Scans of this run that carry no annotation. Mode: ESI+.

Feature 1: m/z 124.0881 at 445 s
strong (>30%): 124.0868
weak (<5%): 77.9816

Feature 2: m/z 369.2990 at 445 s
strong (>30%): 367.2870 369.2949
medium (5-30%): 194.0752 266.0454 271.2110 271.9195 272.8845 283.2238 311.1814 312.2144 330.8839 339.0147 344.2790
weak (<5%): 191.0992 268.2605 279.1079 349.8736

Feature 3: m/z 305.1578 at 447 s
strong (>30%): 305.1564
medium (5-30%): 303.2372
weak (<5%): 142.0547 168.1486

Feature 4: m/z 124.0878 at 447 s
strong (>30%): 123.0930 124.0882
medium (5-30%): 123.0331 124.2765

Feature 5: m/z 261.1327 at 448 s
strong (>30%): 261.1305
medium (5-30%): 193.1969 243.9183
weak (<5%): 238.9116 251.9740

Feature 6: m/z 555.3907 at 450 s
strong (>30%): 555.3893
medium (5-30%): 133.0889 134.0878 175.1118 232.1557 265.1455 278.8962 283.1506 311.2914 342.3940 350.9191 351.8322 382.8606 415.2863 428.3763 446.8603 459.8170 462.7762 493.2011 524.8909 552.3788 553.3501

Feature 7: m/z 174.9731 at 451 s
strong (>30%): 148.0504 156.9667 157.9866
medium (5-30%): 98.0866 115.9431

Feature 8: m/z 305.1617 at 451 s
strong (>30%): 268.9489 303.2786

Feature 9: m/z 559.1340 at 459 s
strong (>30%): 270.2438 336.2173 557.4087 559.1274
medium (5-30%): 143.1061 205.1715 259.2049 298.8787 310.8388 311.1982 331.3884 339.4153 413.9840 420.8215 498.8008 500.3762 519.8782 525.2891 525.7845 529.3745 543.4196 557.3352

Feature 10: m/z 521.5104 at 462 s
strong (>30%): 168.9800 188.1189 233.1167 249.0025 325.8287 330.8702 345.1989 484.8133 498.4854 507.5019 507.6552 519.2462
medium (5-30%): 225.0116 229.9150 256.0284 299.9263 317.9540 406.3377 410.9678 435.2473 445.8295 500.8094

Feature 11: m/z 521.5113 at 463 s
strong (>30%): 109.1005 197.0597 375.8572 498.4948 507.4935 510.0060
medium (5-30%): 166.1283 227.1335 240.9090 248.9115 309.2598 311.3002 454.9504 458.8504 462.8167 473.3466 498.5312 499.0046 502.7867 504.0903 515.1968 519.3427

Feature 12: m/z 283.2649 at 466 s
strong (>30%): 88.0771 95.0836 97.1033 111.0810 123.1129 125.0991 149.1330 163.1464 171.1330 191.1759 192.1809 199.2048 205.0285 224.2178 242.9051 248.2503 250.9110 259.1255 260.9134 261.0960 265.2576
medium (5-30%): 218.7479

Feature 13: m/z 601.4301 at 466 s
strong (>30%): 601.4307
medium (5-30%): 341.3944
weak (<5%): 188.1640 255.0252 293.1616 298.2408 317.1497 330.1559 339.2339 350.8795 400.8402 428.3692 440.9897 543.3968 545.3862 548.2484 576.7647 584.8401 598.4586 599.3238

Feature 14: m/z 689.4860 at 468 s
strong (>30%): 689.4818
medium (5-30%): 261.2099 283.1649 293.0151 320.8234 431.8108 434.3440 487.3213 507.3711 536.7873 596.8622 655.1418 655.9815
weak (<5%): 233.1808 279.0737 308.8932 309.1739 365.3553 512.7020 567.2938 604.7028 643.1323

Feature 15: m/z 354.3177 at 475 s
strong (>30%): 99.0640 107.0668 331.3061
medium (5-30%): 84.0894 216.8559 223.9029 262.9002 300.8891 308.9283 310.9027 313.2044 332.3182 349.3067

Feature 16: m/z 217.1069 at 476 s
strong (>30%): 200.9261 217.1058
medium (5-30%): 128.9860
weak (<5%): 151.9338 196.7742

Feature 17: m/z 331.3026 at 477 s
strong (>30%): 162.9114 274.8974 313.2932 314.2985 331.3002
medium (5-30%): 124.1104 149.0621 160.9170 227.1488 260.8631

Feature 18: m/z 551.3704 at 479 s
strong (>30%): 537.0076 551.3740
medium (5-30%): 108.0570 115.9600 117.9580 320.8709 320.9152 329.8933 335.0288 362.8636 392.8659 398.9653 413.3003 470.8625 481.2993 487.9511 492.3427 517.8272 528.9833 548.4908 549.4083 549.5638

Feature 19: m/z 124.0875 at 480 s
strong (>30%): 124.0874
medium (5-30%): 123.0552 123.0940 124.0373

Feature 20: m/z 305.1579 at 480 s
strong (>30%): 305.1587
medium (5-30%): 239.1021 242.8687 258.8952
weak (<5%): 263.8835 303.2756

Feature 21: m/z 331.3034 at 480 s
strong (>30%): 85.1003 117.0747 148.0594 294.8682 313.2899 314.2988 329.1827
medium (5-30%): 129.8786 131.0902 160.1236 205.0564 276.8935

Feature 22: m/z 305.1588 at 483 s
strong (>30%): 212.2395 303.1262
medium (5-30%): 154.9489

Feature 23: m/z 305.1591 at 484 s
strong (>30%): 305.1566
medium (5-30%): 123.1132 285.1180 303.1423
weak (<5%): 118.0643 180.8836

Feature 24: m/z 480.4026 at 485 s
strong (>30%): 480.4023
medium (5-30%): 265.2625 360.8397 386.6870
weak (<5%): 109.9631 230.9489 243.7449 343.8709 416.7544 454.7321

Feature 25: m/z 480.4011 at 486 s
strong (>30%): 480.3983
medium (5-30%): 80.9463 278.9068 289.0277 337.7426 358.9768 442.8145 460.7818 465.3835 478.2797 478.3606
weak (<5%): 137.1512 166.0253 264.8710 334.2496

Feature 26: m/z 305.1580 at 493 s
strong (>30%): 305.1591
medium (5-30%): 190.0180 216.8776 247.0047 262.1891 281.8988

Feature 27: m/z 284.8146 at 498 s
strong (>30%): 240.9190
medium (5-30%): 196.1681 247.2429 258.9376 283.2795

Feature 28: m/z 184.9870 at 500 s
strong (>30%): 132.9669 155.0588 161.9701 179.9829
medium (5-30%): 124.0343 139.9867

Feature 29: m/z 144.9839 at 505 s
strong (>30%): 103.9578 121.9670 126.9139
medium (5-30%): 105.9902

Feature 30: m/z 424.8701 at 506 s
strong (>30%): 222.9054 240.8896 240.9154 300.8875 308.9155 341.2085 342.8465 358.8757 360.8475 378.8651
medium (5-30%): 270.8842 279.2414 301.8841 316.9272 330.8626 343.8404 351.0069 351.0670 361.7508 376.8888 423.3634

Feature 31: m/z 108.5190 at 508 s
strong (>30%): 82.4037

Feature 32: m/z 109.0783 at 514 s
strong (>30%): 109.0767
weak (<5%): 98.7885

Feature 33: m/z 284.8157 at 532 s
strong (>30%): 240.9141
medium (5-30%): 80.9486 171.0999 222.9082 261.8967 263.8922 279.9065 281.8924 283.1170
weak (<5%): 119.9850

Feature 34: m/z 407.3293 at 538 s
strong (>30%): 407.3307
medium (5-30%): 175.0341 241.8862 292.1907 402.8983 402.9265 405.3199
weak (<5%): 362.2602

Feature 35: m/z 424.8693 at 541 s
strong (>30%): 222.9105 342.8438 360.8575 423.1858
medium (5-30%): 197.0808 228.0840 233.1584 240.9169 242.9129 244.9011 309.9095 340.8407 358.8629 372.1724 376.8744 378.8233 394.1230 408.9891

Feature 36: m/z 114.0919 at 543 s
strong (>30%): 114.0931
medium (5-30%): 96.9351

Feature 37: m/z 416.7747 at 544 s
strong (>30%): 208.9960 258.8861 285.8587 330.8368 338.8609 342.8828 368.8678 398.8273 401.0011
medium (5-30%): 369.0269

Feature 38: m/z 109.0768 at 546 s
strong (>30%): 109.0778
medium (5-30%): 109.1078

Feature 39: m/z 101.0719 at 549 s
strong (>30%): 101.0698
medium (5-30%): 100.5100 101.0950

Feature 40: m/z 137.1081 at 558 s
strong (>30%): 117.9556 137.1044

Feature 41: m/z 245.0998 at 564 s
strong (>30%): 245.0999
medium (5-30%): 107.9658 157.0735 184.8881 206.1353 227.1351
weak (<5%): 150.9296

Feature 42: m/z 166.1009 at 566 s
strong (>30%): 166.0975
medium (5-30%): 83.0615 107.9653 123.0565 124.0851 125.0752 125.1207 126.0659 147.9353 148.0873 149.0945
weak (<5%): 136.0640

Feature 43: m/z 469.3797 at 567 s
strong (>30%): 469.3753
medium (5-30%): 104.9730 132.9889 172.1199 280.9078 287.1731 288.1756 301.1276 302.8561 318.9614 347.2189 376.9316 401.0046 422.7903 424.7791 445.0375 451.3732 454.9740 467.3661
weak (<5%): 298.9320 376.8075 423.8023

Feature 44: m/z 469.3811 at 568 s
strong (>30%): 469.3762
medium (5-30%): 158.9605 162.9056 268.8752 288.1874 347.8092 398.8412 399.0185 420.7876 422.7994 434.9646
weak (<5%): 378.9135 441.8041

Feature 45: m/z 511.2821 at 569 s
strong (>30%): 142.9385
medium (5-30%): 160.9533 226.9465 244.8895 322.8595 330.8495 345.8399 372.9751 382.8418 385.3000 400.8354 412.7699 441.1753 463.8210 469.3754 470.3787
weak (<5%): 132.8349

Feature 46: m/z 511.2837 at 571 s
strong (>30%): 142.9397
medium (5-30%): 145.9418 174.9456 320.8583 362.2792 452.9384 462.9950 469.3784 470.4038 492.9187
weak (<5%): 145.9142 266.9453 407.4463

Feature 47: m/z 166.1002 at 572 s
strong (>30%): 125.0814 166.0987
medium (5-30%): 124.0866 127.0395 147.0593 154.9010

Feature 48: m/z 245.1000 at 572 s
strong (>30%): 107.9667 245.0995
medium (5-30%): 90.9764 148.0835 163.1008 174.0784
weak (<5%): 124.8569

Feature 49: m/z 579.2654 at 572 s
strong (>30%): 164.9203 579.2631
medium (5-30%): 164.9573 166.9171 181.0482 182.9332 183.2109 210.9226 295.1503 344.8583 410.9898 422.8340 444.8903 446.7712 450.7629 454.8312 484.7336 511.2916 515.8467 518.7914 536.9731 576.3192

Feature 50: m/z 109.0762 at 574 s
strong (>30%): 109.0769
medium (5-30%): 108.0561 108.0840

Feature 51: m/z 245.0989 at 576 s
strong (>30%): 107.9630 110.0750 163.1003 186.2307 198.9881 245.0995
medium (5-30%): 159.1976 188.7901 196.9676 201.1328

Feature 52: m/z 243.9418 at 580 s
strong (>30%): 107.9680 158.9638 242.2841
medium (5-30%): 106.9488 128.9525 168.1051 176.0361 202.1337 242.1526
weak (<5%): 124.0011

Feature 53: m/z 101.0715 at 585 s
strong (>30%): 101.0715
medium (5-30%): 82.9410

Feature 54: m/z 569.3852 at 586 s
strong (>30%): 390.8459 536.9991 569.3912
medium (5-30%): 200.8920 216.9209 218.9221 226.9537 250.9710 294.9266 322.8628 387.8246 415.3210 426.8246 432.9090 479.8342 504.8523 508.7722 520.1528 525.8535 566.3915 567.4244 567.5012

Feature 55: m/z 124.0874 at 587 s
strong (>30%): 124.0875
weak (<5%): 83.0607

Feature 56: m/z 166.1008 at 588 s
strong (>30%): 80.9483 124.0829 125.0834 148.0887 149.0775

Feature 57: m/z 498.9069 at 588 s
strong (>30%): 146.0878 226.9399 294.9424 300.8857 340.8838 390.8656 402.9839
medium (5-30%): 227.9505 242.9132 247.1057 322.8647 359.8943 414.7692 424.7079 424.7703 440.9498 450.2129 483.3415 497.2437

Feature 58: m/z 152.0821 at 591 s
strong (>30%): 135.0758

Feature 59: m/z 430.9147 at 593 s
strong (>30%): 158.9682 226.9513
medium (5-30%): 90.9744 161.1419 227.9586 260.8649 294.9383 316.8643 320.8656 322.8704 369.8668 410.9666 429.2164 429.2629 429.3193

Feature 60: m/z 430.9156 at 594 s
strong (>30%): 226.9520
medium (5-30%): 158.9655 223.8995 226.9912 228.9700 278.9242 294.9338 294.9875 296.2418 300.8905 301.8550 322.8690 331.1575 360.9868 362.9203 369.8898 386.8888 429.2839
weak (<5%): 260.7111

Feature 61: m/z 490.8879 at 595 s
strong (>30%): 240.9155 308.9011 364.8438 376.8989 398.8777
medium (5-30%): 222.9058 223.9109 242.9184 244.8805 262.9033 263.9015 267.8175 280.8910 330.8783 348.8985 381.8007 383.8372 400.8413 416.8732 416.9099 444.8965 460.2503

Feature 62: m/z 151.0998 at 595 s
strong (>30%): 109.0813 111.0535 133.0738 136.0973

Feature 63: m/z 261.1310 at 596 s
strong (>30%): 261.1305
medium (5-30%): 90.9766 189.0923 227.1442
weak (<5%): 221.1279

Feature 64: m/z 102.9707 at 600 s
strong (>30%): 84.9599
medium (5-30%): 88.0239 97.0291 102.9709
weak (<5%): 79.0179 85.0110 90.0220 100.0354

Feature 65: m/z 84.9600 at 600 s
strong (>30%): 84.9594
medium (5-30%): 84.9836 85.0617

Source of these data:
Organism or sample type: Homo sapiens
MS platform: maXis
Clinical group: healthy
Method: C18 reverse phase, ESI positive, maXis
Material: facial skin swab
Extract: ethanol-water 1:1
Title: Shiseido skin samples
